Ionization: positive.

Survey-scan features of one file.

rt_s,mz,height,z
7,114.973,1.4e1,-
11,112.965,1.4e1,-
12,128.953,4.0e1,-
12,112.956,1.3e1,-
14,117.937,2.4e1,-
16,158.000,2.4e1,-
16,143.958,1.8e1,-
17,145.928,1.9e1,-
18,186.952,2.6e1,-
20,157.999,2.1e1,-
22,128.953,3.9e1,-
22,139.963,1.4e1,-
22,142.967,1.3e1,-
23,145.932,2.3e1,-
23,143.960,2.3e1,-
23,118.948,1.3e1,-
24,130.968,3.7e1,-
24,102.019,1.4e1,-
26,117.937,2.0e1,-
28,143.961,2.1e1,-
29,158.963,7.6e1,-
29,113.968,5.3e1,-
31,158.007,2.5e1,-
38,143.958,2.2e1,-
38,118.948,1.3e1,-
39,117.936,2.2e1,-
41,146.166,4.1e1,-
41,129.142,1.4e1,-
42,557.820,6.0e1,-
42,755.790,5.9e1,-
42,728.798,4.5e1,-
42,758.764,3.0e1,1
42,105.006,2.8e1,-
42,156.016,2.4e1,-
43,296.930,7.4e1,-
43,610.841,6.9e1,-
43,611.838,6.9e1,-
43,614.833,6.3e1,-
43,756.766,5.5e1,-
43,869.740,5.2e1,-
43,870.739,4.9e1,-
43,584.837,4.8e1,-
43,265.923,4.6e1,-
43,100.028,4.6e1,-
43,483.824,4.6e1,-
43,482.816,4.1e1,-
43,116.991,3.9e1,-
43,683.761,3.7e1,-
43,703.733,3.6e1,-
43,243.001,3.5e1,-
43,729.772,3.4e1,-
43,149.957,3.1e1,-
43,500.855,3.1e1,-
43,680.782,3.0e1,-
43,152.040,2.9e1,-
43,537.855,1.7e1,-
43,496.870,5.4e1,-
43,263.923,4.5e1,-
43,582.839,4.2e1,-
43,129.041,4.1e1,-
43,701.734,4.1e1,-
43,446.804,3.3e1,-
43,133.001,3.3e1,-
43,682.767,2.9e1,-
43,812.776,2.5e1,-
43,867.768,2.4e1,-
43,872.741,2.2e1,-
43,113.018,1.9e1,-
44,300.888,5.5e1,-
44,451.869,5.4e1,-
44,115.992,3.5e1,-
44,232.917,2.9e1,-
44,308.885,1.6e1,-
44,271.942,2.8e1,-
44,336.903,2.1e1,-
44,151.952,1.6e1,-
44,329.875,1.6e1,-
47,1124.323,6.8e1,-
47,1226.227,6.6e1,-
48,207.885,6.4e1,-
48,462.739,5.8e1,-
48,959.417,4.5e1,-
48,196.872,4.2e1,-
48,924.420,7.7e1,-
50,336.925,3.4e1,-
51,133.062,7.8e1,-
51,120.068,5.2e1,-
51,544.692,4.9e1,-
51,131.054,7.0e1,-
52,177.059,6.8e1,-
52,262.090,2.7e1,-
52,277.014,2.2e1,-
53,159.049,5.4e1,-
55,265.003,6.8e1,-
55,115.042,4.2e1,-
55,157.014,3.7e1,-
56,152.056,7.3e1,-
56,175.110,7.1e1,-
56,1408.285,6.7e1,1
56,1749.346,6.3e1,-
56,696.169,6.2e1,2
56,677.123,5.8e1,-
56,867.701,3.7e1,-
56,475.144,7.2e1,-
56,136.062,6.8e1,-
56,448.145,5.5e1,-
56,322.071,5.5e1,-
56,305.129,3.8e1,-
56,351.054,3.5e1,-
56,396.018,3.2e1,-
56,109.031,3.1e1,-
57,382.295,5.3e1,-
57,576.058,5.3e1,-
57,381.525,2.9e1,-
57,305.118,2.3e1,-
57,264.010,7.2e1,-
57,1202.115,4.6e1,-
57,837.049,3.5e1,-
57,799.030,2.3e1,-
58,766.035,1.7e1,-
58,356.131,1.9e1,-
59,843.065,3.3e1,-
59,210.935,2.3e1,-
59,227.012,4.9e1,-
59,169.009,4.6e1,-
59,565.012,2.5e1,-
60,212.839,3.8e1,-
60,243.981,3.1e1,-
60,517.970,3.1e1,-
60,690.832,2.8e1,-
60,219.022,2.0e1,-
60,463.034,2.6e1,-
61,1201.106,2.5e1,-
61,222.939,1.7e1,-
61,105.118,2.1e1,-
62,475.152,2.0e1,-
62,305.129,1.8e1,-
63,494.986,3.7e1,-
63,105.113,2.1e1,-
63,145.049,1.9e1,-
63,134.046,4.4e1,-
64,127.042,2.9e1,-
64,836.067,1.4e1,-
64,494.973,4.1e1,-
64,115.044,1.8e1,-
65,230.984,3.5e1,-
65,348.055,2.4e1,-
65,592.951,1.3e1,-
67,123.047,3.4e1,-
67,157.013,3.6e1,-
68,116.077,1.8e1,-
68,247.040,4.6e1,-
68,275.982,2.2e1,-
68,334.949,1.8e1,-
70,365.078,6.2e1,-
70,115.043,1.8e1,-
70,113.966,1.7e1,-
70,134.049,2.4e1,-
71,242.979,2.6e1,-
72,189.034,2.3e1,-
72,165.053,3.3e1,-
73,362.979,5.2e1,-
73,157.010,2.5e1,-
74,276.108,7.2e1,-
74,325.029,5.7e1,-
74,147.075,2.9e1,-
75,396.006,3.9e1,-
75,123.051,3.5e1,-
75,460.163,2.0e1,-
76,476.135,1.5e1,-
77,589.026,1.6e1,-
78,514.079,3.3e1,-
79,130.049,4.2e1,-
79,152.057,6.4e1,-
79,460.173,5.9e1,-
79,101.026,1.9e1,-
80,136.063,6.2e1,-
80,115.043,2.9e1,-
80,143.038,1.7e1,-
80,124.042,3.9e1,-
80,161.091,3.6e1,-
81,261.036,2.5e1,-
81,157.013,3.1e1,-
81,189.036,2.0e1,-
82,230.988,3.1e1,-
82,123.046,6.2e1,-
82,139.004,4.1e1,-
82,102.061,1.7e1,-
82,143.034,1.5e1,-
83,128.953,1.9e1,-
84,182.079,1.5e1,-
84,314.950,1.3e1,-
85,141.958,3.2e1,-
86,104.058,3.6e1,-
86,158.961,2.3e1,-
86,381.062,7.1e1,-
87,118.093,1.9e1,-
87,134.047,1.8e1,-
89,449.942,7.6e1,-
89,227.011,7.2e1,-
